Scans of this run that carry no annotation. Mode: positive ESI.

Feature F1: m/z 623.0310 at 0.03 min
131.004;19, 149.948;18, 352.224;19, 373.977;17, 393.983;24, 415.972;23, 457.979;17, 475.998;19, 477.988;23, 478.967;18, 540.010;59, 558.021;27, 559.013;30, 623.034;100

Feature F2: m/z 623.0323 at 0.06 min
185.950;35, 186.961;25, 206.968;25, 245.939;34, 289.006;25, 356.948;24, 373.971;27, 415.971;32, 477.992;67, 492.959;28, 540.008;100, 558.016;90, 621.350;25, 623.030;96

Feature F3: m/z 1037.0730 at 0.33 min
94.948;4, 112.899;9, 115.883;4, 116.071;100, 117.074;6, 175.119;12, 190.016;7, 213.076;6, 243.046;4, 764.445;4, 922.012;64, 922.119;4, 923.013;12, 924.010;7

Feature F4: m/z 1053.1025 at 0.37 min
132.102;14, 133.104;4, 136.060;5, 175.120;8, 190.015;8, 385.230;5, 596.453;6, 922.010;100, 922.223;3, 923.008;30, 924.027;5

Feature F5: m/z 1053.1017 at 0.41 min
132.102;15, 174.999;2, 265.245;3, 747.991;3, 920.636;3, 921.406;2, 921.643;3, 921.911;2, 922.011;100, 923.015;28, 923.161;2, 924.023;5

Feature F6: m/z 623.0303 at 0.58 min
131.032;28, 136.062;26, 247.932;25, 325.209;21, 334.127;24, 382.197;22, 393.970;46, 455.977;24, 475.999;45, 477.987;41, 496.979;21, 540.009;43, 558.022;62, 623.029;100

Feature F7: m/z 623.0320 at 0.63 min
126.009;15, 159.024;18, 206.960;17, 219.946;15, 290.925;21, 331.962;16, 350.950;15, 393.984;15, 413.983;23, 435.987;16, 455.984;40, 477.988;71, 540.006;70, 623.032;100

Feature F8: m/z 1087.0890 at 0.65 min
166.085;27, 242.006;7, 306.088;8, 322.056;19, 605.169;8, 922.018;100, 923.013;11, 923.138;5

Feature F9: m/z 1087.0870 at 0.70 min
120.081;5, 166.088;19, 322.055;6, 589.170;4, 922.009;100, 923.012;25, 924.009;5

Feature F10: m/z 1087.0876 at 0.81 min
120.080;4, 166.089;13, 166.118;3, 167.074;3, 188.061;3, 290.084;5, 306.059;3, 903.772;3, 922.009;100, 923.011;17

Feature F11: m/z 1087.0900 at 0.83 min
120.083;5, 166.086;21, 188.065;3, 204.039;4, 290.082;2, 306.058;3, 629.044;3, 922.010;100, 922.122;3, 923.013;22, 924.003;5

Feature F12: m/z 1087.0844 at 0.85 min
120.083;5, 166.085;10, 167.089;3, 189.095;3, 267.081;3, 331.172;3, 353.158;3, 389.239;3, 538.197;3, 574.959;3, 681.677;3, 922.009;100, 923.008;28, 924.018;6

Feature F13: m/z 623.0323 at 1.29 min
136.062;23, 269.941;29, 289.936;26, 329.956;23, 393.963;45, 455.999;26, 477.995;27, 522.855;29, 538.059;23, 540.011;100, 541.007;24, 558.018;39, 620.810;27, 623.031;94

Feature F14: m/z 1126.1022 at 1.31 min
57.072;16, 132.083;11, 152.908;11, 159.089;16, 188.071;64, 189.080;24, 205.096;100, 206.097;14, 227.081;14, 267.123;11, 334.116;13, 725.788;10, 922.000;29, 1083.242;11

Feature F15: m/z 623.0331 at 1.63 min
206.974;17, 289.946;20, 331.954;25, 415.972;35, 418.025;21, 433.972;19, 455.995;28, 475.992;27, 477.990;25, 540.005;94, 540.996;20, 558.013;43, 586.990;20, 623.031;100

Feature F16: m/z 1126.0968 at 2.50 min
146.063;10, 159.094;9, 166.062;11, 188.069;75, 189.072;8, 190.078;10, 192.070;9, 205.097;100, 205.138;10, 206.100;25, 384.259;9, 395.156;9, 922.017;29, 922.088;9

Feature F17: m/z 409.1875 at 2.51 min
109.103;10, 118.067;29, 118.084;12, 146.062;29, 147.061;10, 155.061;11, 156.881;10, 177.140;11, 188.070;100, 189.072;13, 199.106;10, 205.099;14, 246.133;12, 259.239;11

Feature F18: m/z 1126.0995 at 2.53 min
142.072;9, 144.076;10, 146.057;11, 188.070;81, 189.072;11, 205.098;100, 206.103;30, 206.127;10, 250.062;10, 540.034;9, 860.050;9, 922.013;25, 922.078;9, 976.458;9

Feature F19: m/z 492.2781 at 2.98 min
84.079;16, 98.037;16, 110.070;18, 129.100;22, 173.128;16, 227.134;16, 231.095;16, 275.175;19, 294.179;17, 322.174;25, 337.325;18, 375.238;23, 421.242;51, 492.278;100

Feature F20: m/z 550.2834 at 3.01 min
126.056;17, 136.076;33, 186.133;16, 203.101;100, 204.104;22, 209.257;16, 242.126;16, 244.128;19, 297.177;18, 318.200;17, 345.678;15, 366.162;27, 367.164;17, 481.255;18

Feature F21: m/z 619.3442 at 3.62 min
104.059;56, 110.067;99, 120.080;74, 173.094;47, 183.152;49, 226.079;40, 228.134;67, 229.152;100, 346.144;42, 389.329;42, 393.967;46, 540.009;89, 541.006;46, 558.012;46

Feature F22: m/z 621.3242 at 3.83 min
120.081;43, 195.109;58, 217.132;67, 218.095;49, 264.100;41, 286.144;48, 320.121;56, 321.126;44, 333.157;41, 394.891;47, 405.210;54, 477.993;96, 540.012;100, 558.018;51

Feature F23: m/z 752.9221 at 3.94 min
159.082;24, 203.098;27, 215.138;96, 316.182;27, 412.238;28, 426.234;34, 453.249;30, 515.206;23, 540.279;24, 636.348;36, 638.372;39, 653.361;100, 653.468;23, 655.356;34

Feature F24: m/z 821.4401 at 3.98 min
87.106;19, 187.108;23, 213.158;22, 216.098;46, 317.223;28, 331.124;100, 411.223;20, 438.198;20, 444.206;46, 543.272;64, 609.278;22, 639.346;20, 656.363;36, 821.443;39

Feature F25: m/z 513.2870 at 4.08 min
171.148;36, 199.144;12, 209.094;15, 245.113;100, 246.115;16, 278.168;10, 300.168;17, 342.178;16, 355.165;10, 358.210;14, 427.277;20, 455.266;16, 486.271;10, 487.277;15

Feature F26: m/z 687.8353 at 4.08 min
136.076;29, 217.081;34, 229.154;100, 285.197;19, 288.118;19, 360.254;20, 407.199;19, 428.202;19, 440.253;30, 441.248;33, 467.728;20, 480.191;19, 573.763;19, 601.243;21

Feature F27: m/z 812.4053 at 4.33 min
116.072;16, 159.089;18, 199.179;13, 201.128;12, 203.101;100, 204.100;38, 287.130;12, 302.171;23, 326.698;13, 526.274;13, 568.311;12, 587.288;12, 678.742;15, 753.885;12

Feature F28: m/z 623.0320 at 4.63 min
141.072;29, 147.007;30, 211.150;32, 347.213;31, 352.001;29, 368.006;30, 405.985;29, 413.985;30, 415.973;49, 478.002;52, 478.976;38, 540.003;79, 558.017;38, 623.035;100

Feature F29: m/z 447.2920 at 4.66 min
65.895;11, 110.072;20, 117.071;12, 149.024;10, 187.089;15, 197.150;13, 213.000;14, 238.889;14, 241.078;12, 269.196;13, 292.014;13, 299.188;11, 337.204;11, 447.292;100

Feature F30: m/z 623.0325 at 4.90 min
102.035;34, 115.056;29, 248.910;33, 256.022;30, 331.950;36, 346.995;29, 351.244;33, 371.975;30, 393.966;52, 416.965;30, 475.992;50, 477.990;37, 540.006;100, 623.034;96

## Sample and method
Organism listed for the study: Homo sapiens
MS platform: maXis
Study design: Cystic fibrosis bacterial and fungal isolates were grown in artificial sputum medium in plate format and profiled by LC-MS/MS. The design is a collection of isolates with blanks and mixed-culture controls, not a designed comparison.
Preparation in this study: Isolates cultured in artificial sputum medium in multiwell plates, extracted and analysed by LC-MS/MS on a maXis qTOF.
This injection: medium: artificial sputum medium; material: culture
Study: CF Strains ASM Media
Accession: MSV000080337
